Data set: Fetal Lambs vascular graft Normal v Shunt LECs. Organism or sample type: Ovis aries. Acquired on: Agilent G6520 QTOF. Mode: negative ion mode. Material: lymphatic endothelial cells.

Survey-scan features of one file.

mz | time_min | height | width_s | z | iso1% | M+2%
149.001 | 11.25 | 8.2e2 | 16 | - | - | -
180.995 | 11.27 | 1.1e3 | 24 | - | - | -
402.789 | 11.29 | 1.1e3 | 28 | - | - | -
198.965 | 11.29 | 1.1e3 | 33 | - | - | -
766.012 | 11.29 | 1.0e3 | 72 | - | - | -
138.942 | 11.30 | 1.3e3 | 57 | - | - | -
262.927 | 11.32 | 1.1e3 | 14 | - | - | -
969.007 | 11.32 | 1.1e3 | 67 | - | - | -
422.844 | 11.32 | 8.7e2 | 18 | - | - | -
243.967 | 11.32 | 8.2e2 | 29 | - | - | -
202.992 | 11.34 | 1.4e3 | 6 | - | - | -
410.828 | 11.34 | 1.3e3 | 21 | - | - | -
882.994 | 11.34 | 8.4e2 | 101 | - | - | -
233.045 | 11.35 | 1.2e3 | 77 | - | - | -
162.975 | 11.37 | 1.4e3 | 6 | - | - | -
227.201 | 11.37 | 1.3e3 | 47 | - | - | -
252.902 | 11.39 | 1.3e3 | 99 | - | - | -
284.267 | 11.39 | 1.1e3 | 109 | - | - | -
246.895 | 11.40 | 7.9e2 | 14 | - | - | -
311.170 | 11.44 | 8.7e2 | 47 | - | - | -
352.857 | 11.44 | 8.3e2 | 45 | - | - | -
164.986 | 11.44 | 8.3e2 | 17 | - | - | -
202.989 | 11.45 | 1.3e3 | 18 | - | - | -
156.954 | 11.45 | 1.2e3 | 53 | - | - | -
264.928 | 11.47 | 8.5e2 | 9 | - | - | -
408.838 | 11.50 | 1.1e3 | 23 | - | - | -
422.837 | 11.52 | 8.8e2 | 21 | - | - | -
138.019 | 11.52 | 8.1e2 | 65 | - | - | -
144.904 | 11.52 | 8.1e2 | 22 | - | - | -
412.820 | 11.54 | 1.2e3 | 34 | - | - | -
402.795 | 11.54 | 1.2e3 | 16 | - | - | -
270.943 | 11.54 | 7.9e2 | 11 | - | - | -
263.037 | 11.55 | 1.5e3 | 16 | - | - | -
262.930 | 11.55 | 1.4e3 | 78 | - | - | -
394.844 | 11.55 | 9.1e2 | 53 | - | - | -
204.972 | 11.55 | 8.3e2 | 33 | - | - | -
256.906 | 11.57 | 1.1e3 | 19 | - | - | -
98.952 | 11.60 | 1.3e3 | 111 | - | - | -
354.852 | 11.60 | 8.3e2 | 42 | - | - | -
182.859 | 11.60 | 8.2e2 | 116 | - | - | -
198.966 | 11.62 | 1.1e3 | 21 | - | - | -
181.000 | 11.65 | 9.4e2 | 9 | - | - | -
244.968 | 11.69 | 1.6e3 | 8 | - | - | -
282.250 | 11.69 | 1.2e3 | 10 | - | - | -
249.977 | 11.69 | 8.4e2 | 24 | - | - | -
408.826 | 11.70 | 1.2e3 | 13 | - | - | -
410.826 | 11.74 | 1.5e3 | 16 | - | - | -
780.028 | 11.74 | 1.0e3 | 68 | - | - | -
264.927 | 11.74 | 9.5e2 | 39 | - | - | -
201.024 | 11.75 | 1.4e3 | 7 | - | - | -
402.792 | 11.77 | 1.2e3 | 23 | - | - | -
134.979 | 11.77 | 1.2e3 | 68 | - | - | -
164.987 | 11.79 | 8.9e2 | 7 | - | - | -
156.957 | 11.80 | 1.1e3 | 7 | - | - | -
204.913 | 11.85 | 1.4e3 | 126 | - | - | -
198.962 | 11.87 | 8.9e2 | 12 | - | - | -
325.183 | 11.89 | 8.4e2 | 17 | - | - | -
263.037 | 11.90 | 1.4e3 | 9 | - | - | -
235.180 | 11.90 | 7.9e2 | 39 | - | - | -
256.234 | 11.92 | 1.3e3 | 11 | - | - | -
227.203 | 11.92 | 1.0e3 | 8 | - | - | -
422.844 | 11.92 | 9.0e2 | 24 | - | - | -
184.960 | 11.92 | 8.6e2 | 15 | - | - | -
396.827 | 11.94 | 9.1e2 | 14 | - | - | -
247.060 | 11.95 | 7.9e2 | 15 | - | - | -
410.820 | 11.97 | 1.4e3 | 7 | - | - | -
282.253 | 11.97 | 1.3e3 | 30 | - | - | -
256.903 | 11.97 | 1.2e3 | 29 | - | - | -
807.990 | 12.00 | 1.2e3 | 76 | - | - | -
247.055 | 12.00 | 8.2e2 | 17 | - | - | -
182.964 | 12.04 | 8.8e2 | 61 | - | - | -
396.834 | 12.05 | 1.1e3 | 7 | - | - | -
227.200 | 12.05 | 1.1e3 | 24 | - | - | -
280.236 | 12.05 | 9.0e2 | 32 | - | - | -
171.100 | 12.05 | 8.3e2 | 20 | - | - | -
138.942 | 12.07 | 1.2e3 | 32 | - | - | -
263.035 | 12.12 | 1.6e3 | 42 | - | - | -
867.007 | 12.14 | 1.0e3 | 173 | - | - | -
164.992 | 12.14 | 8.8e2 | 21 | - | - | -
201.025 | 12.15 | 1.4e3 | 38 | - | - | -
408.832 | 12.15 | 1.1e3 | 25 | - | - | -
202.988 | 12.17 | 1.3e3 | 16 | - | - | -
396.838 | 12.19 | 1.0e3 | 5 | - | - | -
134.981 | 12.19 | 9.9e2 | 8 | - | - | -
138.942 | 12.20 | 1.4e3 | 40 | - | - | -
180.861 | 12.22 | 1.4e3 | 139 | - | - | -
422.842 | 12.24 | 8.7e2 | 29 | - | - | -
121.031 | 12.25 | 1.0e3 | 8 | - | - | -
284.269 | 12.35 | 1.0e3 | 10 | - | - | -
400.856 | 12.35 | 9.4e2 | 6 | - | - | -
254.902 | 12.37 | 1.3e3 | 12 | - | - | -
408.832 | 12.37 | 1.1e3 | 10 | - | - | -
424.837 | 12.37 | 9.1e2 | 50 | - | - | -
433.297 | 12.37 | 8.2e2 | 7 | - | - | -
410.824 | 12.39 | 1.4e3 | 60 | - | - | -
264.929 | 12.40 | 1.0e3 | 43 | - | - | -
867.011 | 12.40 | 9.5e2 | 7 | - | - | -
235.181 | 12.42 | 8.0e2 | 29 | - | - | -
199.169 | 12.44 | 1.1e3 | 42 | - | - | -
766.011 | 12.44 | 1.0e3 | 103 | - | - | -
867.002 | 12.45 | 1.0e3 | 20 | 1 | 33 | -
180.990 | 12.47 | 8.6e2 | 12 | - | - | -
265.147 | 12.49 | 1.1e3 | 25 | - | - | -
256.900 | 12.49 | 1.1e3 | 50 | - | - | -
908.052 | 12.50 | 1.2e3 | 193 | - | - | -
202.990 | 12.54 | 1.1e3 | 9 | - | - | -
408.828 | 12.54 | 1.1e3 | 12 | - | - | -
807.992 | 12.55 | 1.3e3 | 53 | - | - | -
402.792 | 12.59 | 1.0e3 | 28 | - | - | -
134.980 | 12.59 | 1.0e3 | 18 | - | - | -
121.030 | 12.60 | 1.3e3 | 34 | - | - | -
162.981 | 12.62 | 1.0e3 | 21 | - | - | -
256.237 | 12.64 | 1.4e3 | 58 | - | - | -
249.975 | 12.64 | 7.9e2 | 47 | - | - | -
168.835 | 12.65 | 1.0e3 | 110 | - | - | -
422.841 | 12.67 | 7.9e2 | 15 | - | - | -
412.820 | 12.70 | 1.2e3 | 80 | - | - | -
233.045 | 12.70 | 1.1e3 | 21 | - | - | -
408.835 | 12.70 | 9.6e2 | 17 | - | - | -
130.991 | 12.74 | 7.9e2 | 29 | - | - | -
129.090 | 12.75 | 9.0e2 | 13 | - | - | -
969.001 | 12.75 | 8.1e2 | 20 | - | - | -
168.837 | 12.75 | 7.9e2 | 19 | - | - | -
168.834 | 12.79 | 9.0e2 | 39 | - | - | -
400.796 | 12.80 | 1.3e3 | 36 | - | - | -
174.956 | 12.84 | 9.3e2 | 18 | - | - | -
194.938 | 12.84 | 9.0e2 | 15 | - | - | -
978.982 | 12.84 | 8.0e2 | 19 | - | - | -
262.932 | 12.85 | 8.6e2 | 8 | - | - | -
867.006 | 12.89 | 9.9e2 | 78 | - | - | -
134.979 | 12.89 | 9.1e2 | 6 | - | - | -
969.009 | 12.89 | 9.1e2 | 24 | - | - | -
202.990 | 12.90 | 1.0e3 | 8 | - | - | -
433.296 | 12.92 | 1.0e3 | 14 | - | - | -
882.997 | 12.92 | 8.8e2 | 130 | - | - | -
202.988 | 12.97 | 1.0e3 | 12 | - | - | -
422.841 | 12.97 | 9.0e2 | 18 | - | - | -
252.900 | 12.99 | 1.5e3 | 16 | - | - | -
412.819 | 12.99 | 1.2e3 | 13 | - | - | -
396.217 | 12.99 | 8.2e2 | 54 | - | - | -
262.930 | 13.00 | 9.5e2 | 13 | - | - | -
134.983 | 13.00 | 9.3e2 | 16 | - | - | -
408.829 | 13.02 | 1.2e3 | 15 | - | - | -
204.911 | 13.02 | 1.2e3 | 20 | - | - | -
402.794 | 13.02 | 9.5e2 | 8 | - | - | -
398.809 | 13.04 | 1.1e3 | 10 | - | - | -
295.229 | 13.05 | 7.9e2 | 29 | - | - | -
282.252 | 13.07 | 1.2e3 | 64 | - | - | -
201.025 | 13.09 | 1.4e3 | 96 | - | - | -
253.020 | 13.09 | 7.9e2 | 17 | - | - | -
580.257 | 13.10 | 9.8e2 | 39 | - | - | -
252.903 | 13.12 | 1.4e3 | 17 | - | - | -
176.045 | 13.12 | 1.2e3 | 138 | - | - | -
199.170 | 13.12 | 1.1e3 | 33 | - | - | -
233.044 | 13.12 | 1.1e3 | 21 | - | - | -
174.963 | 13.14 | 1.0e3 | 7 | - | - | -
264.928 | 13.14 | 8.6e2 | 12 | - | - | -
256.898 | 13.15 | 1.3e3 | 59 | - | - | -
412.824 | 13.17 | 1.1e3 | 12 | - | - | -
402.788 | 13.17 | 9.2e2 | 9 | - | - | -
396.833 | 13.19 | 1.2e3 | 23 | - | - | -
162.980 | 13.19 | 9.7e2 | 20 | - | - | -
424.842 | 13.19 | 9.0e2 | 12 | - | - | -
956.982 | 13.24 | 1.2e3 | 9 | - | - | -
408.833 | 13.24 | 1.1e3 | 8 | - | - | -
134.986 | 13.24 | 8.1e2 | 39 | - | - | -
580.264 | 13.25 | 9.8e2 | 6 | - | - | -
194.984 | 13.27 | 1.0e3 | 24 | - | - | -
178.864 | 13.27 | 9.0e2 | 13 | - | - | -
412.819 | 13.29 | 1.1e3 | 10 | - | - | -
135.970 | 13.29 | 9.2e2 | 25 | - | - | -
204.915 | 13.29 | 8.9e2 | 6 | - | - | -
422.845 | 13.29 | 8.2e2 | 5 | - | - | -
262.929 | 13.30 | 9.3e2 | 15 | - | - | -
400.800 | 13.32 | 1.2e3 | 11 | - | - | -
396.828 | 13.32 | 9.6e2 | 14 | - | - | -
969.020 | 13.32 | 8.6e2 | 5 | - | - | -
410.826 | 13.34 | 1.3e3 | 27 | - | - | -
176.993 | 13.34 | 1.1e3 | 15 | - | - | -
402.791 | 13.34 | 1.1e3 | 33 | - | - | -
156.944 | 13.34 | 9.9e2 | 10 | - | - | -
412.823 | 13.35 | 1.5e3 | 17 | - | - | -
398.808 | 13.35 | 1.1e3 | 9 | - | - | -
325.180 | 13.35 | 8.0e2 | 9 | - | - | -
143.107 | 13.37 | 1.7e3 | 69 | - | - | -
235.181 | 13.37 | 9.1e2 | 53 | - | - | -
227.201 | 13.40 | 1.0e3 | 49 | - | - | -
292.887 | 13.40 | 8.8e2 | 6 | - | - | -
174.955 | 13.45 | 1.1e3 | 20 | - | - | -
284.267 | 13.45 | 1.1e3 | 31 | - | - | -
265.147 | 13.47 | 1.0e3 | 65 | - | - | -
400.795 | 13.49 | 1.3e3 | 15 | - | - | -
408.834 | 13.50 | 9.4e2 | 7 | - | - | -
394.844 | 13.50 | 8.4e2 | 61 | - | - | -
199.172 | 13.52 | 1.0e3 | 7 | - | - | -
115.076 | 13.52 | 1.0e3 | 96 | - | - | -
280.237 | 13.52 | 8.5e2 | 47 | - | - | -
433.295 | 13.55 | 1.3e3 | 60 | - | - | -
408.841 | 13.55 | 9.5e2 | 29 | - | - | -
178.864 | 13.55 | 9.4e2 | 41 | - | - | -
174.956 | 13.57 | 1.0e3 | 23 | - | - | -
398.813 | 13.57 | 1.0e3 | 10 | - | - | -
204.911 | 13.57 | 8.9e2 | 29 | - | - | -
121.030 | 13.59 | 1.3e3 | 36 | - | - | -
172.830 | 13.59 | 1.2e3 | 82 | - | - | -
984.989 | 13.59 | 8.6e2 | 19 | - | - | -
584.018 | 13.59 | 7.9e2 | 14 | - | - | -
199.168 | 13.62 | 1.0e3 | 33 | - | - | -
176.991 | 13.62 | 9.4e2 | 14 | - | - | -
155.946 | 13.62 | 8.5e2 | 22 | - | - | -
165.008 | 13.62 | 8.4e2 | 9 | - | - | -
724.074 | 13.64 | 1.2e3 | 15 | - | - | -
426.836 | 13.64 | 8.3e2 | 21 | - | - | -
414.812 | 13.65 | 1.4e3 | 82 | - | - | -
412.817 | 13.65 | 1.4e3 | 4 | - | - | -
400.794 | 13.65 | 1.2e3 | 10 | - | - | -
422.842 | 13.67 | 1.1e3 | 27 | - | - | -
300.991 | 13.69 | 9.4e2 | 22 | - | - | -
61.989 | 13.70 | 8.9e2 | 28 | - | - | -
420.848 | 13.74 | 8.1e2 | 33 | - | - | -
416.808 | 13.74 | 7.9e2 | 11 | - | - | -
256.898 | 13.75 | 1.6e3 | 18 | - | - | -
176.995 | 13.75 | 1.0e3 | 16 | - | - | -
691.975 | 13.77 | 1.2e3 | 98 | - | - | -
258.917 | 13.77 | 1.0e3 | 16 | - | - | -
202.990 | 13.77 | 8.8e2 | 9 | - | - | -
241.215 | 13.77 | 8.0e2 | 13 | - | - | -
410.831 | 13.80 | 1.2e3 | 28 | - | - | -
969.007 | 13.80 | 9.4e2 | 24 | - | - | -
194.900 | 13.82 | 1.3e3 | 11 | - | - | -
262.932 | 13.84 | 1.0e3 | 33 | - | - | -
264.927 | 13.84 | 9.8e2 | 31 | - | - | -
978.976 | 13.84 | 9.8e2 | 66 | - | - | -
807.989 | 13.85 | 1.3e3 | 55 | - | - | -
396.218 | 13.85 | 8.6e2 | 27 | - | - | -
256.236 | 13.87 | 1.5e3 | 49 | - | - | -
396.838 | 13.87 | 1.0e3 | 21 | - | - | -
138.939 | 13.87 | 9.7e2 | 18 | - | - | -
188.937 | 13.89 | 1.2e3 | 4 | - | - | -
908.052 | 13.92 | 1.6e3 | 76 | - | - | -
424.841 | 13.92 | 9.0e2 | 7 | - | - | -
262.928 | 13.92 | 8.6e2 | 8 | - | - | -
414.818 | 13.92 | 8.1e2 | 9 | - | - | -
412.823 | 13.94 | 1.4e3 | 20 | - | - | -
1031.016 | 13.94 | 8.5e2 | 64 | - | - | -
170.832 | 13.95 | 1.6e3 | 79 | - | - | -
227.202 | 13.95 | 1.1e3 | 9 | - | - | -
199.171 | 13.95 | 1.1e3 | 20 | - | - | -
311.167 | 13.95 | 8.1e2 | 33 | - | - | -
135.970 | 13.95 | 8.1e2 | 14 | - | - | -
252.902 | 13.97 | 1.5e3 | 38 | - | - | -
173.957 | 13.97 | 9.9e2 | 66 | - | - | -
176.994 | 13.99 | 1.1e3 | 10 | - | - | -
168.836 | 14.00 | 1.3e3 | 44 | - | - | -
780.028 | 14.00 | 1.3e3 | 72 | - | - | -
292.895 | 14.04 | 1.4e3 | 12 | - | - | -
116.963 | 14.14 | 9.0e2 | 9 | - | - | -
310.901 | 14.17 | 8.6e2 | 21 | - | - | -
122.966 | 14.20 | 1.7e3 | 6 | - | - | -
171.138 | 14.20 | 1.6e3 | 63 | - | - | -
138.869 | 14.20 | 1.1e3 | 100 | - | - | -
422.838 | 14.20 | 1.0e3 | 5 | - | - | -
179.012 | 14.22 | 1.7e3 | 14 | - | - | -
188.937 | 14.22 | 9.8e2 | 20 | - | - | -
176.044 | 14.22 | 9.7e2 | 9 | - | - | -
180.860 | 14.22 | 8.4e2 | 26 | - | - | -
606.000 | 14.24 | 1.4e3 | 10 | - | - | -
1031.979 | 14.24 | 1.2e3 | 20 | - | - | -
138.941 | 14.25 | 8.8e2 | 20 | - | - | -
138.871 | 14.25 | 8.4e2 | 9 | - | - | -
262.930 | 14.25 | 8.3e2 | 27 | - | - | -
172.830 | 14.29 | 1.2e3 | 125 | - | - | -
984.992 | 14.29 | 8.4e2 | 48 | - | - | -
256.236 | 14.30 | 1.3e3 | 73 | - | - | -
968.997 | 14.34 | 8.7e2 | 19 | - | - | -
410.830 | 14.35 | 1.2e3 | 16 | - | - | -
402.790 | 14.35 | 9.1e2 | 17 | - | - | -
408.844 | 14.35 | 8.8e2 | 20 | - | - | -
194.986 | 14.35 | 8.4e2 | 11 | - | - | -
178.865 | 14.35 | 8.1e2 | 50 | - | - | -
136.871 | 14.37 | 1.5e3 | 133 | - | - | -
168.835 | 14.37 | 1.1e3 | 40 | - | - | -
173.958 | 14.39 | 1.4e3 | 36 | - | - | -
122.967 | 14.39 | 1.4e3 | 48 | - | - | -
178.977 | 14.40 | 1.5e3 | 20 | - | - | -
115.076 | 14.40 | 1.1e3 | 26 | - | - | -
180.862 | 14.40 | 9.4e2 | 33 | - | - | -
300.988 | 14.40 | 8.8e2 | 10 | - | - | -
394.844 | 14.40 | 8.3e2 | 20 | - | - | -
420.848 | 14.40 | 8.2e2 | 7 | - | - | -
414.813 | 14.42 | 1.0e3 | 14 | - | - | -
1015.988 | 14.42 | 8.2e2 | 21 | - | - | -
580.253 | 14.44 | 1.4e3 | 9 | - | - | -
256.898 | 14.44 | 1.2e3 | 23 | - | - | -
396.215 | 14.44 | 1.0e3 | 5 | - | - | -
204.912 | 14.44 | 8.0e2 | 15 | - | - | -
252.901 | 14.45 | 1.0e3 | 16 | - | - | -
233.925 | 14.45 | 8.2e2 | 29 | - | - | -
174.957 | 14.47 | 9.7e2 | 9 | - | - | -
227.201 | 14.49 | 1.1e3 | 68 | - | - | -
581.364 | 14.49 | 9.0e2 | 76 | - | - | -
956.976 | 14.50 | 1.6e3 | 24 | - | - | -
311.168 | 14.50 | 1.0e3 | 26 | - | - | -
580.258 | 14.52 | 1.5e3 | 67 | - | - | -
414.821 | 14.52 | 9.4e2 | 7 | - | - | -
192.884 | 14.52 | 9.3e2 | 19 | - | - | -
1033.986 | 14.52 | 9.3e2 | 41 | - | - | -
264.926 | 14.57 | 9.1e2 | 12 | - | - | -
176.045 | 14.59 | 1.1e3 | 24 | - | - | -
780.027 | 14.60 | 1.3e3 | 109 | - | - | -
234.927 | 14.62 | 8.7e2 | 9 | - | - | -
400.797 | 14.64 | 9.2e2 | 64 | - | - | -
243.965 | 14.64 | 8.2e2 | 16 | - | - | -
233.922 | 14.65 | 9.0e2 | 14 | - | - | -
1031.976 | 14.67 | 1.5e3 | 33 | 1 | 38 | -
176.046 | 14.69 | 1.0e3 | 17 | - | - | -
284.269 | 14.72 | 1.2e3 | 38 | - | - | -
192.884 | 14.72 | 1.1e3 | 13 | - | - | -
116.072 | 14.72 | 1.1e3 | 40 | - | - | -
436.858 | 14.72 | 9.1e2 | 20 | - | - | -
262.929 | 14.72 | 8.0e2 | 13 | - | - | -
780.021 | 14.74 | 9.8e2 | 12 | - | - | -
352.855 | 14.74 | 9.4e2 | 11 | - | - | -
201.025 | 14.75 | 1.5e3 | 69 | - | - | -
284.266 | 14.75 | 9.3e2 | 9 | - | - | -
252.903 | 14.77 | 1.5e3 | 114 | - | - | -
258.918 | 14.77 | 1.3e3 | 38 | - | - | -
424.842 | 14.77 | 1.1e3 | 12 | - | - | -
293.182 | 14.77 | 7.9e2 | 14 | - | - | -
311.168 | 14.80 | 8.5e2 | 9 | - | - | -
155.947 | 14.84 | 9.0e2 | 61 | - | - | -
234.922 | 14.85 | 1.0e3 | 11 | - | - | -
178.975 | 14.89 | 1.2e3 | 6 | - | - | -
116.073 | 14.92 | 9.7e2 | 18 | - | - | -
416.807 | 14.94 | 8.0e2 | 37 | - | - | -
265.148 | 14.95 | 1.5e3 | 79 | - | - | -
173.958 | 14.95 | 1.1e3 | 17 | - | - | -
156.946 | 14.95 | 9.3e2 | 14 | - | - | -
143.107 | 14.97 | 1.7e3 | 61 | - | - | -
605.997 | 14.99 | 1.7e3 | 104 | - | - | -
855.979 | 14.99 | 8.3e2 | 17 | - | - | -
258.918 | 15.00 | 1.2e3 | 13 | - | - | -
300.991 | 15.02 | 8.0e2 | 20 | - | - | -
396.843 | 15.05 | 1.1e3 | 20 | - | - | -
305.220 | 15.05 | 9.1e2 | 7 | - | - | -
408.850 | 15.05 | 8.4e2 | 29 | - | - | -
691.974 | 15.07 | 1.1e3 | 355 | - | - | -
168.834 | 15.07 | 1.0e3 | 13 | - | - | -
311.169 | 15.07 | 9.6e2 | 23 | - | - | -
272.880 | 15.09 | 1.3e3 | 7 | - | - | -
174.956 | 15.09 | 1.2e3 | 24 | - | - | -
173.960 | 15.09 | 9.8e2 | 7 | - | - | -
412.821 | 15.10 | 1.2e3 | 51 | - | - | -
414.814 | 15.10 | 1.0e3 | 35 | - | - | -
196.892 | 15.12 | 9.3e2 | 8 | - | - | -
807.990 | 15.14 | 1.2e3 | 109 | - | - | -
306.076 | 15.14 | 1.2e3 | 22 | - | - | -
165.016 | 15.14 | 1.2e3 | 14 | - | - | -
233.923 | 15.15 | 9.1e2 | 48 | - | - | -
199.172 | 15.17 | 1.0e3 | 9 | - | - | -
350.855 | 15.25 | 8.8e2 | 45 | - | - | -
282.252 | 15.29 | 1.5e3 | 202 | - | - | -
310.900 | 15.29 | 1.1e3 | 71 | - | - | -
194.984 | 15.29 | 9.9e2 | 32 | - | - | -
241.218 | 15.29 | 8.3e2 | 7 | - | - | -
201.023 | 15.30 | 1.1e3 | 9 | - | - | -
410.838 | 15.30 | 1.0e3 | 31 | - | - | -
424.840 | 15.30 | 9.7e2 | 8 | - | - | -
408.855 | 15.30 | 8.9e2 | 11 | - | - | -
233.046 | 15.30 | 8.3e2 | 15 | - | - | -
178.975 | 15.32 | 1.2e3 | 9 | - | - | -
174.957 | 15.32 | 1.1e3 | 35 | - | - | -
156.945 | 15.32 | 8.4e2 | 17 | - | - | -
256.234 | 15.37 | 1.0e3 | 12 | - | - | -
436.860 | 15.37 | 9.0e2 | 35 | - | - | -
176.045 | 15.39 | 9.4e2 | 37 | - | - | -
882.997 | 15.40 | 8.8e2 | 81 | - | - | -
420.848 | 15.40 | 8.3e2 | 10 | - | - | -
422.842 | 15.42 | 1.0e3 | 22 | - | - | -
138.940 | 15.42 | 8.8e2 | 72 | - | - | -
208.933 | 15.42 | 8.3e2 | 30 | - | - | -
396.218 | 15.42 | 8.1e2 | 67 | - | - | -
196.891 | 15.44 | 8.5e2 | 4 | - | - | -
286.912 | 15.45 | 1.5e3 | 66 | - | - | -
396.850 | 15.45 | 9.2e2 | 38 | - | - | -
176.894 | 15.49 | 1.2e3 | 24 | - | - | -
227.201 | 15.49 | 1.0e3 | 11 | - | - | -
956.973 | 15.50 | 1.7e3 | 195 | - | - | -
199.169 | 15.52 | 1.0e3 | 120 | - | - | -
311.170 | 15.52 | 9.5e2 | 14 | - | - | -
236.005 | 15.52 | 9.2e2 | 13 | - | - | -
338.968 | 15.52 | 9.2e2 | 27 | - | - | -
116.928 | 15.52 | 8.6e2 | 19 | - | - | -
258.919 | 15.54 | 1.6e3 | 30 | - | - | -
265.147 | 15.54 | 1.6e3 | 28 | - | - | -
192.886 | 15.54 | 1.1e3 | 7 | - | - | -
436.856 | 15.54 | 9.6e2 | 6 | - | - | -
310.902 | 15.55 | 9.7e2 | 10 | - | - | -
280.236 | 15.55 | 9.4e2 | 42 | - | - | -
116.957 | 15.55 | 9.1e2 | 19 | - | - | -
